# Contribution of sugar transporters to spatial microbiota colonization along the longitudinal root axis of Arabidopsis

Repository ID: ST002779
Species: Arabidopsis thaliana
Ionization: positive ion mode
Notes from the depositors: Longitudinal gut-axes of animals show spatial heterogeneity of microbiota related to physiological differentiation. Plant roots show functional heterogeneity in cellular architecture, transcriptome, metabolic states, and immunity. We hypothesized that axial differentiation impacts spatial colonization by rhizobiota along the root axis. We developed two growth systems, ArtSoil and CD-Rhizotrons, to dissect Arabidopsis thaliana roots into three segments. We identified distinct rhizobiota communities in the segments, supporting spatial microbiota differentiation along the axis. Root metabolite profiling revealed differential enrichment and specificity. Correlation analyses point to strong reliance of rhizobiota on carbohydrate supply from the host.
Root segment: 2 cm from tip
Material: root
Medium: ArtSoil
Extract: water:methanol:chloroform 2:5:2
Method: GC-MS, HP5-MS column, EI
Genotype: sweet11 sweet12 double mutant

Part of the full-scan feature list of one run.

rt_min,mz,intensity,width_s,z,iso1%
10.93,192.0,5.2e3,2,-,-
10.93,305.1,3.8e3,2,-,-
10.93,129.0,3.6e3,4,-,-
10.93,135.0,3.5e3,3,-,-
10.93,203.0,2.5e3,2,-,-
10.93,307.1,1.4e4,2,1,28
10.93,265.1,1.2e4,2,1,26
10.93,217.1,1.2e4,2,1,23
10.93,306.1,7.0e3,2,-,-
10.93,155.0,2.0e3,2,-,-
10.96,243.1,2.6e3,2,-,-
10.99,99.1,5.1e3,3,-,-
10.99,67.0,2.9e3,4,-,-
10.99,95.0,1.9e3,3,-,-
11.00,97.1,5.7e3,3,-,-
11.00,123.0,3.2e3,2,1,17
11.00,109.0,2.0e3,3,-,-
11.00,81.0,1.9e3,4,-,-
11.02,200.1,2.3e3,2,-,-
11.02,174.1,1.6e4,4,1,20
11.02,86.0,2.6e3,4,-,-
11.03,103.0,9.8e3,2,1,14
11.03,115.1,1.6e4,2,-,-
11.03,128.0,9.1e3,2,-,-
11.03,161.1,8.2e3,2,1,20
11.03,101.0,7.7e3,2,-,-
11.03,129.0,3.5e3,2,-,-
11.03,146.0,3.4e3,3,-,-
11.03,88.0,3.4e3,2,-,-
11.03,201.0,3.1e3,1,1,23
11.03,89.0,2.5e3,2,-,-
11.03,102.0,2.3e3,3,-,-
11.03,87.0,2.1e3,3,-,-
11.03,100.1,1.4e4,2,-,-
11.03,145.1,2.6e3,3,-,-
11.03,227.1,2.2e3,3,-,-
11.03,191.0,2.1e3,2,-,-
11.04,111.0,3.2e3,2,-,-
11.04,143.0,3.0e3,2,-,-
11.06,221.1,3.6e3,2,-,-
11.06,341.0,2.0e3,2,1,36
11.11,70.1,5.5e3,2,-,-
11.11,93.0,2.7e3,2,-,-
11.11,171.0,2.6e3,2,-,-
11.11,129.0,1.4e4,2,-,-
11.11,132.0,6.6e3,2,-,-
11.11,95.1,5.3e3,2,-,-
11.11,87.1,4.5e3,2,-,-
11.11,71.0,4.3e3,2,-,-
11.11,116.0,4.1e3,2,-,-
11.11,185.0,3.5e3,2,-,-
11.11,61.0,3.2e3,2,1,10
11.11,101.0,2.7e3,3,-,-
11.11,82.0,2.4e3,2,-,-
11.11,111.1,1.7e4,2,1,13
11.11,127.1,1.6e4,2,-,-
11.11,229.1,1.2e4,2,1,23
11.11,109.1,1.0e4,2,-,-
11.11,96.1,7.9e3,2,-,-
11.11,72.1,6.9e3,2,-,-
11.11,113.1,6.9e3,2,-,-
11.11,201.1,6.9e3,2,1,19
11.11,173.1,6.6e3,2,-,-
11.11,121.1,6.0e3,2,-,-
11.11,214.1,5.9e3,2,-,-
11.11,137.0,3.4e3,2,-,-
11.11,128.1,3.1e3,2,-,-
11.11,146.0,2.7e3,3,-,-
11.11,81.0,2.5e3,2,-,-
11.11,110.1,2.5e3,3,-,-
11.11,89.0,2.3e3,3,-,-
11.11,105.0,2.0e3,4,-,-
11.12,115.0,3.7e3,4,-,-
11.12,172.0,2.9e3,2,-,-
11.12,67.0,2.8e3,3,-,-
11.12,199.1,1.9e3,2,-,-
11.12,105.0,2.0e3,4,-,-
11.13,244.1,2.7e3,2,-,-
11.13,191.1,1.7e4,2,1,19
11.15,142.1,6.9e3,2,-,-
11.15,102.0,2.8e3,2,-,-
11.15,289.1,2.2e3,2,1,32
11.15,86.0,2.2e3,2,-,-
11.16,267.0,2.9e3,2,-,-
11.16,268.0,1.9e3,2,-,-
11.16,349.1,2.7e3,2,1,16
11.16,369.1,2.7e3,2,1,25
11.17,205.0,2.3e3,2,-,-
11.17,217.1,3.5e3,2,-,-
11.18,221.0,3.7e3,2,-,-
11.20,114.0,2.7e3,5,-,-
11.22,143.0,3.9e3,3,-,-
11.23,250.1,3.0e3,2,1,29
11.23,317.1,2.2e3,2,1,34
11.23,293.1,5.2e3,2,1,28
11.23,129.0,4.8e3,5,-,-
11.23,61.0,4.8e3,2,1,8
11.23,160.0,2.7e3,3,-,-
11.23,208.0,1.9e3,3,-,-
11.24,348.1,3.6e3,1,-,-
